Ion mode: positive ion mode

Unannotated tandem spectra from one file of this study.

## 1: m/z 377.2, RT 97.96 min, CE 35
w [below 15%]: m/z 250.9, 261.1, 262.5, 265.1, 270.0, 288.1, 291.4, 292.5, 303.0, 307.5, 330.9, 349.0, 350.8, 358.0, 361.7, 365.5, 367.8
m [15-50%]: m/z 169.6, 259.1, 286.9, 303.8, 305.2, 313.4, 317.2, 319.3, 320.7, 322.8, 331.9, 333.0, 333.8, 336.0, 336.9, 353.8, 360.1, 375.0
s [above 50% of base peak]: m/z 359.2

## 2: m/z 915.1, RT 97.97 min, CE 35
w [below 15%]: m/z 461.5, 576.4, 789.6, 799.1, 805.5, 839.5, 842.1, 897.6, 900.7
m [15-50%]: m/z 345.4, 346.4, 422.2, 468.2, 485.3, 575.3, 694.9, 754.1, 797.7, 803.4, 804.6, 807.1, 829.5, 833.3, 843.0, 852.8, 853.5, 870.5, 896.7, 899.9
s [above 50% of base peak]: m/z 460.3, 688.4, 689.5, 695.7, 751.9, 791.9, 903.3

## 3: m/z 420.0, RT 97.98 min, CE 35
w [below 15%]: m/z 148.8, 217.9, 263.7, 265.1, 276.3, 291.9, 301.2, 302.1, 305.4, 330.0, 331.0, 347.1, 348.3, 349.3, 358.1, 359.2, 376.0, 377.0, 378.4, 379.2, 408.2, 411.3
m [15-50%]: m/z 274.8, 293.0, 345.8, 360.2, 361.2, 363.2, 374.3, 375.2, 395.9, 396.7, 401.3, 420.0
s [above 50% of base peak]: m/z 402.1, 403.2

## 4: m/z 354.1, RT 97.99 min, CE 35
w [below 15%]: m/z 137.1, 192.1, 209.7, 222.4, 223.2, 243.9, 250.3, 264.1, 265.2, 280.1, 281.0, 284.1, 292.0, 295.3, 296.1, 297.2, 300.6, 311.0, 326.1, 327.8, 328.9, 331.9, 339.1, 342.1, 344.9
m [15-50%]: m/z 283.2, 290.2, 294.2, 309.9, 313.1, 330.1, 330.9, 337.2, 344.2
s [above 50% of base peak]: m/z 335.4, 336.2

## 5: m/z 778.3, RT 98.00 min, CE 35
w [below 15%]: m/z 311.3, 322.3, 330.9, 412.3, 413.0, 435.5, 469.2, 486.1, 526.3, 555.3, 555.9, 563.7, 564.5, 567.5, 602.9, 643.5, 685.3, 690.7, 698.6, 702.4, 704.8, 719.5, 758.0, 762.0, 762.8, 764.3, 766.6
m [15-50%]: m/z 590.9, 600.5, 625.4, 661.6, 759.9
s [above 50% of base peak]: m/z 599.8, 660.5

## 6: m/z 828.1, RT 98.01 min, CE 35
w [below 15%]: m/z 308.2, 353.1, 425.7, 522.3, 579.7, 601.5, 678.5, 686.5, 710.6, 733.2, 783.7
m [15-50%]: m/z 326.2, 463.6, 554.4, 574.4, 600.8, 614.1, 629.6, 638.8, 644.3, 663.0, 665.0, 684.5, 699.4, 718.2, 746.7, 752.0, 755.6, 780.2, 791.3, 809.5, 810.4, 813.1
s [above 50% of base peak]: m/z 701.3, 812.0, 816.6

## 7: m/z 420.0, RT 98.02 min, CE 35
w [below 15%]: m/z 148.8, 273.9, 283.0, 286.1, 291.1, 297.1, 304.1, 328.0, 344.1, 345.1, 346.5, 348.0, 359.1, 364.1, 365.0, 374.5, 375.2, 377.9, 399.8
m [15-50%]: m/z 127.1, 274.7, 293.2, 299.1, 302.3, 360.5, 362.0, 363.1, 376.0, 378.9, 396.2, 403.2, 407.9, 411.0, 420.0
s [above 50% of base peak]: m/z 401.1, 402.2

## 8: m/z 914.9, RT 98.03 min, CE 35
w [below 15%]: m/z 285.3, 676.7, 711.5, 839.5, 849.5, 891.8
m [15-50%]: m/z 345.3, 460.3, 485.3, 575.5, 689.5, 696.0, 719.7, 748.1, 751.6, 753.7, 756.6, 777.3, 785.0, 785.6, 791.5, 802.5, 803.5, 804.4, 805.7, 806.5, 842.0, 846.4, 870.5, 896.6, 900.7, 903.2
s [above 50% of base peak]: m/z 688.6, 695.3, 829.0, 852.3

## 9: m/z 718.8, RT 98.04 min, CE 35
w [below 15%]: m/z 258.2, 353.2, 499.4, 578.2, 581.5, 586.4, 589.7, 597.5, 646.1, 652.3, 661.1, 673.8, 699.9
m [15-50%]: m/z 294.7, 422.1, 446.0, 450.2, 460.3, 467.4, 468.3, 485.2, 576.5, 596.4, 625.9, 628.9, 651.6, 654.2, 676.1, 700.5, 701.4, 703.6, 706.7, 708.7, 709.9
s [above 50% of base peak]: m/z 575.3, 702.8

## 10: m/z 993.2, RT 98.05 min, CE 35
w [below 15%]: m/z 409.8, 417.3, 489.3, 588.4, 799.1, 806.3, 816.3, 920.6, 967.8, 974.8
m [15-50%]: m/z 346.0, 604.8, 751.7, 803.3, 903.1, 905.3, 921.5, 980.7
s [above 50% of base peak]: m/z 652.4, 929.5, 975.4, 977.6, 978.7

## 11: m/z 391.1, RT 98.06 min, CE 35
w [below 15%]: m/z 173.6, 245.5, 249.2, 274.1, 300.5, 333.2, 334.6, 340.8, 346.3, 350.0, 386.8, 388.1
m [15-50%]: m/z 263.1, 271.3, 275.0, 315.2, 316.6, 318.9, 330.4, 331.4, 335.2, 336.0, 343.4, 348.3, 361.1, 363.1, 365.7, 367.9, 374.2, 377.7, 382.1, 382.7
s [above 50% of base peak]: m/z 347.1, 372.6, 373.4, 390.8

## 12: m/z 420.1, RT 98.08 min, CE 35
w [below 15%]: m/z 148.9, 218.0, 246.9, 275.9, 281.9, 283.2, 288.2, 292.5, 300.0, 302.2, 314.0, 330.1, 332.0, 342.1, 344.1, 348.2, 349.2, 358.2, 364.2, 379.1, 396.4, 400.7, 408.6, 411.6
m [15-50%]: m/z 274.7, 346.2, 356.2, 360.1, 360.9, 363.2, 375.8, 401.5, 410.7, 419.8
s [above 50% of base peak]: m/z 402.3, 403.2
